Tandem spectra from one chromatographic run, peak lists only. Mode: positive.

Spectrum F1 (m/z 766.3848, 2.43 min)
156.0816=0.021|245.0506=0.016
273.0896=0.019|326.0328=0.021
328.0273=0.026|354.0265=0.021
356.0237=0.031|431.2401=0.206
432.2374=0.068|433.2415=0.030
500.2633=0.034|622.3396=0.359
623.3438=0.170|624.3456=0.060
650.3359=0.043|651.3354=0.033
766.3844=1.000

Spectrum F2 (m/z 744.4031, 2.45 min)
100.0835=0.020|121.0387=0.027
149.0370=0.045|156.0775=0.026
164.0852=0.070|177.0712=0.034
205.0676=0.022|206.1006=0.039
216.0866=0.047|224.1487=0.026
234.0975=0.198|235.1019=0.036
290.1264=0.045|308.1389=0.870
309.1436=0.112|336.1351=1.000
337.1387=0.181|338.1416=0.033
463.2399=0.825|464.2434=0.215
465.2478=0.035|590.3414=0.346
591.3448=0.139|592.3500=0.027

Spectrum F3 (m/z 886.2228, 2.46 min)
158.0945=0.021|171.9877=0.020
313.1625=0.021|355.1519=0.022
403.1222=0.030|410.0677=0.030
513.2895=0.020|551.3446=0.025
581.0698=0.052|746.2358=0.028
790.2225=0.762|791.2282=0.212
792.2231=0.368|793.1596=0.018
793.2249=0.083|794.2245=0.023
806.2262=0.029|826.2004=0.152
827.2063=0.076|828.2000=0.124
829.2003=0.035|830.1945=0.022
850.2472=0.600|851.2487=0.237
852.2438=0.234|853.2471=0.057
854.2511=0.023|886.2222=1.000

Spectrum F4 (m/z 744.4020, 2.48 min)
121.0384=0.020|130.0609=0.029
149.0356=0.057|158.0578=0.033
164.0842=0.072|177.0695=0.037
206.0994=0.077|216.0847=0.061
224.1482=0.029|234.0968=0.227
308.1385=0.836|309.1418=0.159
310.1411=0.027|336.1346=1.000
337.1374=0.208|338.1413=0.024
463.2386=0.759|464.2424=0.157
465.2485=0.030|590.3448=0.331
591.3465=0.114|592.3464=0.023

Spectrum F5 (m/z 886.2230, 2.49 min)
140.0822=0.033|182.0061=0.032
253.0633=0.019|355.1475=0.046
410.0739=0.042|412.0722=0.025
579.0711=0.024|581.0804=0.025
582.0837=0.022|732.1713=0.023
746.2354=0.030|790.2237=0.721
791.2263=0.253|792.2211=0.326
793.2302=0.118|794.2180=0.034
806.2443=0.031|826.1992=0.198
827.2022=0.066|828.1948=0.106
829.2022=0.055|850.2473=0.479
851.2497=0.241|852.2405=0.268
853.2517=0.081|854.2418=0.032
866.2404=0.048|886.2228=1.000

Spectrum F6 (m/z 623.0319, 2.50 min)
269.9237=0.035|289.9318=0.065
331.9438=0.090|351.9504=0.065
353.9467=0.042|393.9635=0.186
413.9716=0.110|415.9666=0.107
455.9837=0.149|457.9788=0.051
475.9898=0.200|477.9852=0.301
478.9840=0.036|540.0045=0.801
541.0071=0.098|558.0156=0.264
623.0316=1.000

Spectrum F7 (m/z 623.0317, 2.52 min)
287.9360=0.034|289.9309=0.067
290.9154=0.039|311.9365=0.035
329.9475=0.037|331.9441=0.104
351.9502=0.080|353.9472=0.039
393.9638=0.191|413.9704=0.111
415.9661=0.117|455.9825=0.160
457.9781=0.047|475.9895=0.185
477.9854=0.298|478.9855=0.041
540.0043=0.835|541.0064=0.106
558.0152=0.268|559.0195=0.034
623.0321=1.000

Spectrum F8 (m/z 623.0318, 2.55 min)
269.9240=0.034|289.9319=0.069
290.9161=0.037|331.9438=0.103
351.9510=0.067|373.9568=0.035
393.9642=0.191|395.9587=0.036
413.9707=0.124|415.9665=0.117
455.9834=0.168|457.9791=0.047
475.9905=0.197|477.9858=0.299
478.9834=0.040|540.0040=0.832
541.0061=0.093|558.0150=0.267
623.0315=1.000

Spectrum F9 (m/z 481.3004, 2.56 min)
161.0750=0.014|178.1027=0.034
179.1073=0.007|198.0415=0.007
238.1296=0.022|327.1749=0.007
343.1898=0.033|344.1936=0.010
345.2054=0.163|346.2097=0.036
347.2119=0.005|416.2719=0.010
448.2996=0.011|479.2850=0.020
481.2997=1.000

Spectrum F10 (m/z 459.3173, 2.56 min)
108.0529=0.021|136.0509=0.504
137.0543=0.056|153.0798=0.110
168.0806=1.000|169.0840=0.111
185.1089=0.667|186.1122=0.083
291.1949=0.025|321.2067=0.090
322.2083=0.023|323.2229=0.547
324.2253=0.122

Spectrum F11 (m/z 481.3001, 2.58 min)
161.0735=0.007|178.1022=0.021
238.1288=0.013|343.1901=0.047
344.1929=0.011|345.2057=0.182
346.2090=0.041|479.2844=0.011
481.2998=1.000

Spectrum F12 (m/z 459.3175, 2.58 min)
136.0510=0.521|137.0546=0.052
153.0793=0.140|168.0806=1.000
169.0836=0.106|185.1087=0.659
186.1116=0.079|291.1943=0.027
321.2064=0.118|322.2101=0.029
323.2226=0.514|324.2256=0.122

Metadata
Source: Moorena bouillonii
Mass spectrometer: impact HD
Run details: latitude and longitude as deposited: 15.16 N, 145.76 E; shrimp association: shrimp; material: cyanobacterial biomass; setting: Saipan; extract: dichloromethane-methanol (2:1)
Project: Moorena bouillonii extracts
Accession: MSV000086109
